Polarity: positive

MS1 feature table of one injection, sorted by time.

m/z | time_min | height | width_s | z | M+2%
154.986 | 10.26 | 1.7e1 | 4 | - | -
199.992 | 10.26 | 1.1e1 | 8 | - | -
368.649 | 10.26 | 1.0e1 | 4 | - | -
141.963 | 10.27 | 3.8e1 | 13 | - | -
429.199 | 10.27 | 1.0e1 | 5 | - | -
156.993 | 10.27 | 6.3e0 | 3 | - | -
347.303 | 10.27 | 1.6e1 | 4 | - | -
130.969 | 10.28 | 5.3e1 | 4 | - | -
390.320 | 10.28 | 4.7e1 | 8 | - | -
367.656 | 10.29 | 2.1e1 | 4 | - | -
140.999 | 10.29 | 1.1e1 | 3 | - | -
128.954 | 10.30 | 4.3e1 | 8 | - | -
358.170 | 10.30 | 8.1e0 | 4 | - | -
277.209 | 10.30 | 8.1e0 | 5 | - | -
332.268 | 10.30 | 7.1e0 | 5 | - | -
346.295 | 10.33 | 4.7e1 | 12 | - | -
111.521 | 10.33 | 2.1e1 | 8 | - | -
700.363 | 10.33 | 2.0e1 | 4 | - | -
114.966 | 10.34 | 8.1e0 | 8 | - | -
337.241 | 10.35 | 2.6e1 | 4 | - | -
135.120 | 10.35 | 2.2e1 | 3 | - | -
521.268 | 10.38 | 2.7e1 | 5 | - | -
130.970 | 10.38 | 4.2e1 | 5 | - | -
151.096 | 10.38 | 9.1e0 | 3 | - | -
113.966 | 10.39 | 4.9e1 | 20 | - | -
111.981 | 10.39 | 1.5e1 | 7 | - | -
182.959 | 10.39 | 1.1e1 | 5 | - | -
453.259 | 10.40 | 7.1e0 | 9 | - | -
390.329 | 10.41 | 3.3e1 | 4 | - | -
516.330 | 10.41 | 9.7e0 | 3 | - | -
165.992 | 10.41 | 7.7e0 | 5 | - | -
700.349 | 10.43 | 5.8e1 | 3 | - | -
128.952 | 10.43 | 3.5e1 | 9 | - | -
285.122 | 10.43 | 1.1e1 | 5 | - | -
156.982 | 10.43 | 1.0e1 | 7 | - | -
181.137 | 10.43 | 8.1e0 | 4 | - | -
368.653 | 10.44 | 1.9e1 | 4 | - | -
515.322 | 10.44 | 4.2e1 | 10 | - | -
404.339 | 10.44 | 2.5e1 | 4 | - | -
573.220 | 10.44 | 8.3e0 | 4 | - | -
728.293 | 10.45 | 1.4e1 | 7 | - | -
596.298 | 10.45 | 1.2e1 | 3 | - | -
412.205 | 10.45 | 8.1e0 | 5 | - | -
100.507 | 10.46 | 2.3e1 | 10 | - | -
577.257 | 10.46 | 1.7e1 | 4 | - | -
707.329 | 10.46 | 1.6e1 | 3 | - | -
415.218 | 10.46 | 1.3e1 | 6 | - | -
184.985 | 10.47 | 2.3e1 | 7 | - | -
130.966 | 10.47 | 2.2e1 | 4 | - | -
734.284 | 10.47 | 1.0e1 | 2 | - | -
1043.989 | 10.47 | 9.3e0 | 4 | - | -
141.962 | 10.48 | 4.0e1 | 3 | - | -
704.839 | 10.48 | 2.6e1 | 7 | - | -
404.344 | 10.48 | 2.6e1 | 5 | - | -
730.794 | 10.48 | 1.3e1 | 4 | - | -
376.320 | 10.48 | 9.1e0 | 3 | - | -
355.278 | 10.49 | 2.1e1 | 4 | - | -
111.518 | 10.49 | 1.9e1 | 5 | - | -
633.307 | 10.49 | 9.1e0 | 5 | - | -
706.319 | 10.49 | 2.9e1 | 4 | - | -
286.128 | 10.49 | 1.5e1 | 3 | - | -
165.984 | 10.49 | 7.1e0 | 4 | - | -
812.218 | 10.49 | 7.1e0 | 3 | - | -
368.146 | 10.50 | 5.2e1 | 11 | - | -
366.148 | 10.50 | 4.2e1 | 5 | 2 | -
677.381 | 10.50 | 4.1e1 | 4 | - | -
733.304 | 10.50 | 2.7e1 | 6 | - | -
702.341 | 10.50 | 1.7e1 | 4 | - | -
145.933 | 10.50 | 1.5e1 | 2 | - | -
100.017 | 10.50 | 8.1e0 | 3 | - | -
112.519 | 10.51 | 1.5e1 | 5 | - | -
365.656 | 10.51 | 1.1e1 | 5 | - | -
229.139 | 10.51 | 7.8e0 | 3 | - | -
169.981 | 10.52 | 1.1e1 | 7 | - | -
735.287 | 10.53 | 8.7e0 | 4 | - | -
186.963 | 10.54 | 5.8e1 | 16 | - | -
615.302 | 10.54 | 9.1e0 | 3 | - | -
141.958 | 10.55 | 3.4e1 | 4 | - | -
677.371 | 10.55 | 1.8e1 | 3 | - | -
478.294 | 10.55 | 1.7e1 | 5 | - | -
452.245 | 10.55 | 1.2e1 | 3 | - | -
293.220 | 10.55 | 1.1e1 | 6 | - | -
370.153 | 10.55 | 8.1e0 | 4 | - | -
241.893 | 10.55 | 1.3e1 | 6 | - | -
262.240 | 10.55 | 9.1e0 | 4 | - | -
130.004 | 10.55 | 6.5e0 | 4 | - | -
701.349 | 10.56 | 2.5e1 | 4 | - | -
100.010 | 10.57 | 9.1e0 | 6 | - | -
142.993 | 10.57 | 9.1e0 | 7 | - | -
165.996 | 10.58 | 9.1e0 | 5 | - | -
184.983 | 10.60 | 2.7e1 | 4 | - | -
111.522 | 10.60 | 2.5e1 | 20 | - | -
705.335 | 10.60 | 1.8e1 | 3 | - | -
516.331 | 10.60 | 1.2e1 | 3 | - | -
112.520 | 10.60 | 1.1e1 | 9 | - | -
111.988 | 10.62 | 1.4e1 | 3 | - | -
492.273 | 10.63 | 3.1e1 | 9 | - | -
733.284 | 10.63 | 1.3e1 | 5 | - | -
117.958 | 10.63 | 1.0e1 | 4 | - | -
143.961 | 10.64 | 2.4e1 | 6 | - | -
492.282 | 10.65 | 2.5e1 | 5 | - | -
696.405 | 10.65 | 1.4e1 | 5 | - | -
704.825 | 10.65 | 6.2e0 | 3 | - | -
114.965 | 10.67 | 9.0e0 | 5 | - | -
115.968 | 10.68 | 2.1e1 | 2 | - | -
101.072 | 10.68 | 1.3e1 | 6 | - | -
140.997 | 10.70 | 1.7e1 | 6 | - | -
126.957 | 10.70 | 6.1e0 | 5 | - | -
101.508 | 10.71 | 8.7e0 | 6 | - | -
241.886 | 10.71 | 2.3e1 | 5 | - | -
156.977 | 10.71 | 1.3e1 | 6 | - | -
186.963 | 10.72 | 4.7e1 | 7 | - | -
117.960 | 10.72 | 8.1e0 | 4 | - | -
184.985 | 10.73 | 2.6e1 | 6 | - | -
158.003 | 10.74 | 1.3e1 | 4 | - | -
515.321 | 10.75 | 2.5e1 | 9 | - | -
366.151 | 10.76 | 2.0e1 | 4 | - | -
367.650 | 10.76 | 1.6e1 | 6 | - | -
309.216 | 10.76 | 7.2e0 | 3 | - | -
335.258 | 10.77 | 4.6e1 | 11 | - | -
261.221 | 10.77 | 3.6e1 | 8 | 1 | -
139.990 | 10.77 | 2.1e1 | 5 | - | -
497.312 | 10.78 | 1.9e1 | 4 | - | -
731.288 | 10.79 | 4.1e1 | 4 | - | -
100.510 | 10.79 | 2.8e1 | 25 | - | -
595.288 | 10.79 | 2.8e1 | 7 | - | -
111.517 | 10.79 | 1.8e1 | 5 | - | -
101.009 | 10.79 | 7.1e0 | 8 | - | -
141.961 | 10.80 | 4.3e1 | 4 | - | -
577.279 | 10.80 | 4.1e1 | 5 | - | -
368.148 | 10.80 | 1.7e1 | 2 | - | -
112.522 | 10.80 | 1.3e1 | 4 | - | -
115.969 | 10.82 | 1.8e1 | 3 | - | -
112.957 | 10.82 | 1.3e1 | 3 | - | -
353.146 | 10.83 | 1.1e1 | 6 | - | -
477.275 | 10.84 | 2.4e1 | 8 | - | -
330.140 | 10.84 | 8.2e0 | 5 | - | -
140.999 | 10.85 | 1.3e1 | 4 | - | -
141.964 | 10.86 | 5.8e1 | 5 | - | -
577.285 | 10.86 | 3.5e1 | 4 | - | -
113.018 | 10.86 | 1.4e1 | 8 | - | -
276.205 | 10.87 | 1.3e1 | 5 | - | -
233.162 | 10.87 | 9.1e0 | 6 | - | -
169.976 | 10.87 | 9.1e0 | 4 | - | -
114.075 | 10.87 | 7.1e0 | 4 | - | -
128.954 | 10.88 | 3.4e1 | 14 | - | -
139.988 | 10.88 | 2.9e1 | 6 | - | -
158.005 | 10.88 | 1.3e1 | 3 | - | -
186.968 | 10.90 | 3.9e1 | 5 | - | -
101.069 | 10.92 | 7.1e0 | 7 | - | -
111.982 | 10.93 | 1.4e1 | 13 | - | -
156.986 | 10.93 | 1.1e1 | 5 | - | -
112.963 | 10.93 | 1.1e1 | 5 | - | -
331.127 | 10.93 | 1.2e1 | 3 | - | -
100.013 | 10.93 | 8.0e0 | 9 | - | -
469.247 | 10.94 | 2.0e1 | 3 | - | -
259.210 | 10.94 | 1.2e1 | 5 | - | -
521.269 | 10.94 | 9.1e0 | 4 | - | -
101.509 | 10.94 | 8.1e0 | 4 | - | -
143.963 | 10.95 | 2.1e1 | 4 | - | -
187.579 | 10.95 | 7.1e0 | 3 | - | -
487.249 | 10.96 | 5.3e1 | 4 | - | -
506.265 | 10.97 | 2.0e1 | 6 | - | -
113.966 | 10.98 | 5.4e1 | 42 | - | -
335.247 | 10.98 | 1.4e1 | 4 | - | -
558.166 | 10.98 | 2.2e1 | 9 | - | -
595.288 | 10.98 | 1.2e1 | 8 | - | -
355.278 | 10.98 | 8.1e0 | 6 | - | -
110.522 | 10.98 | 8.1e0 | 8 | - | -
184.988 | 10.99 | 3.0e1 | 6 | - | -
527.251 | 10.99 | 2.3e1 | 8 | - | -
559.175 | 10.99 | 2.0e1 | 6 | - | -
140.993 | 11.00 | 1.7e1 | 3 | - | -
100.009 | 11.00 | 1.0e1 | 4 | - | -
128.954 | 11.01 | 2.6e1 | 6 | - | -
528.236 | 11.02 | 9.1e0 | 5 | - | -
145.930 | 11.03 | 9.4e0 | 10 | - | -
141.960 | 11.04 | 4.1e1 | 8 | - | -
494.325 | 11.04 | 1.6e1 | 4 | - | -
577.274 | 11.04 | 2.6e1 | 10 | - | -
701.371 | 11.04 | 7.1e0 | 4 | - | -
114.970 | 11.04 | 7.1e0 | 2 | - | -
130.968 | 11.05 | 2.5e1 | 8 | - | -
506.267 | 11.05 | 1.5e1 | 4 | - | -
113.017 | 11.08 | 2.1e1 | 4 | - | -
112.520 | 11.09 | 1.6e1 | 3 | - | -
100.014 | 11.09 | 1.3e1 | 8 | - | -
184.984 | 11.09 | 2.4e1 | 4 | - | -
140.997 | 11.09 | 1.7e1 | 3 | - | -
601.274 | 11.10 | 2.2e1 | 9 | - | -
637.205 | 11.11 | 2.2e1 | 6 | - | -
527.236 | 11.11 | 1.4e1 | 4 | - | -
111.981 | 11.11 | 1.4e1 | 8 | - | -
142.995 | 11.11 | 8.1e0 | 4 | - | -
522.342 | 11.12 | 5.6e1 | 3 | - | -
143.963 | 11.12 | 2.6e1 | 6 | - | -
337.277 | 11.12 | 2.6e1 | 4 | - | -
596.301 | 11.13 | 2.5e1 | 5 | - | -
636.211 | 11.13 | 2.0e1 | 4 | - | -
334.255 | 11.14 | 2.7e1 | 4 | - | -
